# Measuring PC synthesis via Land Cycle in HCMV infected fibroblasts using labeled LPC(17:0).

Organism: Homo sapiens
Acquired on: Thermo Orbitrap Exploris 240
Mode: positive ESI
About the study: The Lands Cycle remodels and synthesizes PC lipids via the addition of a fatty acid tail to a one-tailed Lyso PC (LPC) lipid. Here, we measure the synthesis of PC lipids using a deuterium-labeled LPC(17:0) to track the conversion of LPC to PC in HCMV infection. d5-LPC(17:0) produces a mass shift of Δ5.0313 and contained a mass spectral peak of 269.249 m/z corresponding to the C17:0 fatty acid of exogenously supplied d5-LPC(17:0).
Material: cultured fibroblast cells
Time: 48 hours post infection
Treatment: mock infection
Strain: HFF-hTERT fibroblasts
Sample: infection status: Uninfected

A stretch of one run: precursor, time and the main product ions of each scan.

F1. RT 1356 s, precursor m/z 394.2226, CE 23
#Peak m/z | Abundance
76.038 | 40
84.076 | 42
202.066 | 100
228.963 | 75
285.118 | 45

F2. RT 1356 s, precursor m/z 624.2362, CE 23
#Peak m/z | Abundance
202.066 | 97
202.089 | 100
228.961 | 58
420.180 | 60
503.662 | 54

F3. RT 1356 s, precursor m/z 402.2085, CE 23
#Peak m/z | Abundance
217.995 | 90
270.699 | 100
283.288 | 87
322.057 | 90
374.768 | 99

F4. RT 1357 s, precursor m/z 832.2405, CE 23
#Peak m/z | Abundance
183.915 | 20
201.869 | 17
203.085 | 100
203.762 | 17
208.939 | 17
281.049 | 24
313.670 | 23
355.071 | 25
356.070 | 25
357.070 | 39
506.107 | 18

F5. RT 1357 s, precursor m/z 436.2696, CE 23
#Peak m/z | Abundance
53.685 | 54
54.549 | 53
58.414 | 60
59.311 | 59
91.841 | 55
93.609 | 66
107.654 | 51
132.320 | 57
164.394 | 52
228.968 | 100
253.458 | 59
275.822 | 56
344.570 | 51
361.172 | 59

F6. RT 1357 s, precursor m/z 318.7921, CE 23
#Peak m/z | Abundance
55.019 | 89
72.902 | 91
188.171 | 92
193.132 | 86
228.962 | 100
238.056 | 93

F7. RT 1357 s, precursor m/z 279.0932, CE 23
#Peak m/z | Abundance
58.993 | 5
75.088 | 5
228.963 | 9
279.093 | 100

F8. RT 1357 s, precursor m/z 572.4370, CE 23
#Peak m/z | Abundance
129.884 | 58
131.011 | 52
133.086 | 79
177.112 | 63
180.150 | 53
202.089 | 100
214.219 | 56
334.252 | 67

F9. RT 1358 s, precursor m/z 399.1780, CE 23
#Peak m/z | Abundance
54.466 | 1
66.116 | 2
73.415 | 1
91.109 | 1
104.845 | 1
116.835 | 1
134.791 | 1
228.964 | 2
260.689 | 1
399.178 | 100

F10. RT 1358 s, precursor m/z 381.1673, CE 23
#Peak m/z | Abundance
50.772 | 4
54.713 | 3
54.736 | 4
56.866 | 3
60.405 | 4
87.982 | 5
114.237 | 4
134.483 | 4
139.376 | 3
170.558 | 4
175.566 | 4
228.966 | 6
381.167 | 100

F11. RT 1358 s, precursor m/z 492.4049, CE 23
#Peak m/z | Abundance
202.089 | 83
228.966 | 100
349.881 | 44

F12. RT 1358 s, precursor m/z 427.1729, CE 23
#Peak m/z | Abundance
82.909 | 12
168.789 | 11
202.089 | 25
270.956 | 12
280.784 | 12
427.172 | 100

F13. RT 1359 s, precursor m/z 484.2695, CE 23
#Peak m/z | Abundance
146.185 | 13
202.078 | 100
228.966 | 26
297.299 | 13
484.275 | 58

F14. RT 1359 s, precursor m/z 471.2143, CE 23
#Peak m/z | Abundance
202.078 | 69
228.968 | 14
434.874 | 14
471.215 | 100

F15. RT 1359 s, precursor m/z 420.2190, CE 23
#Peak m/z | Abundance
57.239 | 91
62.508 | 94
68.177 | 89
75.330 | 100
97.000 | 91
129.585 | 89
356.753 | 97
392.709 | 88

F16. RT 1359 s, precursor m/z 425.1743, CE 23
#Peak m/z | Abundance
70.912 | 15
131.078 | 13
167.970 | 14
202.077 | 100
228.966 | 16
246.918 | 18
425.175 | 95

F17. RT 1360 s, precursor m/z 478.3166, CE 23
#Peak m/z | Abundance
99.971 | 13
125.156 | 13
158.873 | 14
202.078 | 100
207.880 | 14
217.107 | 15
228.964 | 29
228.976 | 17
306.023 | 14
323.054 | 15
338.856 | 15

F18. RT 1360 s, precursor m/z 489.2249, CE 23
#Peak m/z | Abundance
180.982 | 4
202.078 | 25
243.136 | 4
418.993 | 4
489.225 | 100

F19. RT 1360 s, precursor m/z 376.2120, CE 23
#Peak m/z | Abundance
145.912 | 16
202.078 | 100
228.972 | 32
238.821 | 17
376.212 | 21

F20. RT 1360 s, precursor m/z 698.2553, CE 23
#Peak m/z | Abundance
76.995 | 15
187.178 | 14
202.078 | 100
228.971 | 31
295.103 | 18
298.908 | 16
369.122 | 16

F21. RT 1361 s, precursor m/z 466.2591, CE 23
#Peak m/z | Abundance
132.106 | 15
188.843 | 15
202.078 | 100
202.778 | 13
214.987 | 12
228.964 | 30
240.100 | 17
418.751 | 15
460.507 | 17

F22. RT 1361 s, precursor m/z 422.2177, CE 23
#Peak m/z | Abundance
106.092 | 22
130.871 | 22
131.905 | 21
164.120 | 23
202.078 | 100
228.965 | 33
233.876 | 27
266.733 | 21
267.078 | 21
268.290 | 22
363.791 | 40
383.448 | 20

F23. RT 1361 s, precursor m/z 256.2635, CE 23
#Peak m/z | Abundance
228.973 | 1
256.263 | 100

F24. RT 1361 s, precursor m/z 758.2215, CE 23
#Peak m/z | Abundance
108.088 | 7
149.045 | 16
202.089 | 11
221.085 | 24
225.043 | 11
228.964 | 12
239.095 | 15
281.051 | 52
299.062 | 100
341.018 | 13
355.070 | 56
359.029 | 46
415.036 | 56
429.055 | 10
429.089 | 78
503.107 | 60
708.558 | 7
758.226 | 11

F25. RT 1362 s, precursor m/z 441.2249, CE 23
#Peak m/z | Abundance
56.051 | 2
84.931 | 3
98.123 | 2
104.968 | 2
186.982 | 3
190.207 | 2
228.964 | 4
346.153 | 3
441.224 | 100

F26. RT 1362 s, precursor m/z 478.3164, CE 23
#Peak m/z | Abundance
60.914 | 93
69.888 | 100
137.112 | 98
176.999 | 93
224.254 | 89
229.938 | 90
392.219 | 92

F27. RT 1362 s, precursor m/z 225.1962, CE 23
#Peak m/z | Abundance
64.096 | 11
71.064 | 11
225.196 | 100

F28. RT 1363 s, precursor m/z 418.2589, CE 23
#Peak m/z | Abundance
66.913 | 71
71.938 | 74
93.119 | 73
101.894 | 86
245.111 | 72
328.181 | 74
386.456 | 100

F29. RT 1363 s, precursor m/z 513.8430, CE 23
#Peak m/z | Abundance
95.411 | 52
228.973 | 100
270.799 | 48
445.314 | 46

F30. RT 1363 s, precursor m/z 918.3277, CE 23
#Peak m/z | Abundance
210.994 | 90
288.292 | 86
364.390 | 78
578.402 | 92
676.862 | 100

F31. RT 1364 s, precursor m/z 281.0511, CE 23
#Peak m/z | Abundance
154.052 | 56
228.969 | 82
281.052 | 100

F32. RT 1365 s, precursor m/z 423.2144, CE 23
#Peak m/z | Abundance
79.005 | 5
93.947 | 4
202.089 | 9
228.966 | 9
423.214 | 100

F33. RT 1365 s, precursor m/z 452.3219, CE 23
#Peak m/z | Abundance
52.996 | 64
202.089 | 100
228.966 | 56
235.763 | 55
277.861 | 54
347.084 | 52
409.821 | 50

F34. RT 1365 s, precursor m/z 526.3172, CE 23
#Peak m/z | Abundance
124.912 | 100
155.204 | 91
185.213 | 86
303.059 | 87
415.919 | 88

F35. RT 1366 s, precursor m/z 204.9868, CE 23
#Peak m/z | Abundance
62.021 | 13
169.135 | 15
204.987 | 100

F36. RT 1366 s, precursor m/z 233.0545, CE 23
#Peak m/z | Abundance
88.978 | 15
108.005 | 14
233.054 | 100

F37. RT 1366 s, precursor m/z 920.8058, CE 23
#Peak m/z | Abundance
163.868 | 79
202.089 | 100
211.914 | 72
228.968 | 87
240.276 | 68
306.876 | 66
325.113 | 93
579.078 | 72
591.185 | 70
844.980 | 68

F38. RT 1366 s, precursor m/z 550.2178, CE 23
#Peak m/z | Abundance
99.917 | 49
164.921 | 50
202.979 | 53
214.158 | 49
228.966 | 100
361.317 | 51
538.441 | 50

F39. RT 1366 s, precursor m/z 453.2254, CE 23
#Peak m/z | Abundance
60.968 | 23
289.225 | 22
402.930 | 18
408.663 | 18
453.224 | 100

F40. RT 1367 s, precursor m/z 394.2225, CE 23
#Peak m/z | Abundance
131.173 | 52
228.968 | 100
348.217 | 49
349.397 | 46

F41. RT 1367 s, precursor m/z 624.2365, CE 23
#Peak m/z | Abundance
88.978 | 61
153.941 | 52
202.089 | 100
561.964 | 49

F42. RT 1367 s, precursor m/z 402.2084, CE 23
#Peak m/z | Abundance
60.017 | 46
107.918 | 58
164.063 | 48
202.089 | 100
228.964 | 69
316.065 | 45

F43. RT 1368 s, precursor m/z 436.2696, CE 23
#Peak m/z | Abundance
50.952 | 30
56.039 | 28
65.983 | 28
116.903 | 31
133.170 | 28
164.921 | 56
172.134 | 35
173.156 | 28
179.123 | 35
224.065 | 31
228.968 | 100
268.096 | 28
409.313 | 29

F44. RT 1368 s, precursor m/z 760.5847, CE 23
#Peak m/z | Abundance
184.074 | 46
202.089 | 28
228.972 | 26
281.051 | 53
299.062 | 100
300.062 | 55
301.059 | 40
355.070 | 33
357.068 | 38
359.029 | 27
361.026 | 24
415.037 | 26
417.035 | 39
429.089 | 48
430.090 | 35
431.088 | 52
503.109 | 35
505.106 | 66

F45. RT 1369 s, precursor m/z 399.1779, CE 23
#Peak m/z | Abundance
87.961 | 1
167.970 | 2
228.962 | 2
337.092 | 1
399.178 | 100

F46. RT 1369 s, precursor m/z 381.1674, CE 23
#Peak m/z | Abundance
90.879 | 5
228.965 | 9
279.119 | 5
381.167 | 100

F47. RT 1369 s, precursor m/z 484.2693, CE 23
#Peak m/z | Abundance
141.000 | 25
144.123 | 27
215.068 | 25
228.963 | 34
303.208 | 24
413.158 | 25
484.275 | 100

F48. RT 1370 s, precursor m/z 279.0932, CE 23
#Peak m/z | Abundance
73.972 | 6
93.936 | 7
105.016 | 7
201.024 | 6
202.089 | 13
228.961 | 20
279.093 | 100

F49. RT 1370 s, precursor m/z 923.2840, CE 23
#Peak m/z | Abundance
154.127 | 6
311.251 | 6
387.509 | 6
923.281 | 100

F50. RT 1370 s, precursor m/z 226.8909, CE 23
#Peak m/z | Abundance
65.097 | 49
70.989 | 60
77.928 | 59
202.089 | 100
226.891 | 99

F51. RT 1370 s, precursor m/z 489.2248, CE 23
#Peak m/z | Abundance
58.014 | 4
89.922 | 4
104.880 | 4
228.965 | 6
230.087 | 4
313.108 | 4
454.173 | 5
489.225 | 100

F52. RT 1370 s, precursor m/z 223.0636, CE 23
#Peak m/z | Abundance
74.078 | 16
75.088 | 16
79.113 | 15
95.910 | 18
142.865 | 16
146.165 | 14
166.057 | 17
197.789 | 17
223.063 | 100

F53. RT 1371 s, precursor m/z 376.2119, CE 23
#Peak m/z | Abundance
110.904 | 38
111.858 | 38
228.969 | 100
306.997 | 41

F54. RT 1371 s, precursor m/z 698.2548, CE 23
#Peak m/z | Abundance
85.065 | 55
164.921 | 100
197.876 | 51
228.963 | 76
239.095 | 67
293.030 | 62
391.750 | 60
462.133 | 67
516.300 | 55
523.159 | 60
526.047 | 59

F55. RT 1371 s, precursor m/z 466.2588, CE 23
#Peak m/z | Abundance
65.065 | 88
83.948 | 96
304.125 | 93
391.985 | 100

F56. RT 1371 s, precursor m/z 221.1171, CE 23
#Peak m/z | Abundance
90.872 | 6
90.977 | 16
180.884 | 4
181.080 | 5
202.066 | 8
221.117 | 100

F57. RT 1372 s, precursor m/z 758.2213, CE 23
#Peak m/z | Abundance
149.045 | 15
167.056 | 9
202.089 | 10
221.084 | 23
225.044 | 9
228.962 | 7
239.095 | 14
258.843 | 5
281.051 | 45
295.106 | 6
299.062 | 100
341.019 | 18
355.070 | 41
359.028 | 36
415.036 | 39
429.089 | 66
503.108 | 60
758.220 | 7

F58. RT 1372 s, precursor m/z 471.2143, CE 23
#Peak m/z | Abundance
56.972 | 14
149.814 | 16
202.089 | 24
471.215 | 100

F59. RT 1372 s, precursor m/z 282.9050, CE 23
#Peak m/z | Abundance
50.078 | 88
55.896 | 91
56.051 | 100
64.050 | 95
78.078 | 90
121.914 | 82
176.813 | 90
225.044 | 82
261.927 | 95

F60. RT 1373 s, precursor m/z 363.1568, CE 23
#Peak m/z | Abundance
186.079 | 9
294.879 | 12
318.793 | 12
363.157 | 100

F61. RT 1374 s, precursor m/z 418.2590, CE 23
#Peak m/z | Abundance
203.085 | 100
205.231 | 21
228.958 | 28
228.971 | 34
238.801 | 24
262.880 | 23
306.720 | 21
331.250 | 18

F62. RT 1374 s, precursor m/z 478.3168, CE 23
#Peak m/z | Abundance
81.946 | 87
163.812 | 100
354.720 | 89
440.200 | 87

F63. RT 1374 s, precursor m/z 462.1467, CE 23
#Peak m/z | Abundance
167.140 | 16
197.235 | 18
202.078 | 100
203.083 | 20
228.970 | 17
380.814 | 16
416.219 | 18

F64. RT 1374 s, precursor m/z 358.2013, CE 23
#Peak m/z | Abundance
73.083 | 16
169.123 | 18
202.077 | 100
252.140 | 20

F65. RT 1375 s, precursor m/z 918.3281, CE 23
#Peak m/z | Abundance
202.078 | 100
228.960 | 71
228.973 | 44
241.723 | 21
274.702 | 26
325.112 | 31
500.071 | 26
879.958 | 25

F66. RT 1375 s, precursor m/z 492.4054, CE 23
#Peak m/z | Abundance
88.069 | 19
96.899 | 14
202.078 | 100
203.082 | 26
321.181 | 16
331.707 | 18
351.187 | 18
355.769 | 17

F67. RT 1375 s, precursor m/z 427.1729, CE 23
#Peak m/z | Abundance
94.994 | 13
135.026 | 13
154.179 | 12
161.828 | 12
202.078 | 65
203.082 | 16
228.965 | 21
427.171 | 100

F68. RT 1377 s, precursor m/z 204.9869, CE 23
#Peak m/z | Abundance
55.941 | 14
84.059 | 14
165.125 | 16
204.987 | 100

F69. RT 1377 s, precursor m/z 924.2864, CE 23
#Peak m/z | Abundance
164.920 | 27
355.957 | 23
382.451 | 25
477.972 | 21
619.280 | 20
924.291 | 100

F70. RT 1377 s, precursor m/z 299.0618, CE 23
#Peak m/z | Abundance
64.992 | 54
95.108 | 43
102.966 | 39
110.149 | 44
122.969 | 45
225.127 | 100
228.967 | 96
299.061 | 47

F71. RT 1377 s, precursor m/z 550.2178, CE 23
#Peak m/z | Abundance
87.088 | 88
156.826 | 98
180.117 | 81
205.056 | 84
367.221 | 93
420.838 | 100
460.535 | 98
463.372 | 81
485.665 | 97
533.997 | 91

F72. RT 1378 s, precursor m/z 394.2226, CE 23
#Peak m/z | Abundance
85.880 | 99
90.875 | 95
160.097 | 100
377.843 | 96

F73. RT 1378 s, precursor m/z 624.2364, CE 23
#Peak m/z | Abundance
91.093 | 100
92.090 | 75
108.874 | 72
470.422 | 81
483.095 | 80
543.161 | 86
591.073 | 88

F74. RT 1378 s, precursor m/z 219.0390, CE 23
#Peak m/z | Abundance
110.125 | 18
147.813 | 14
174.001 | 17
219.038 | 100
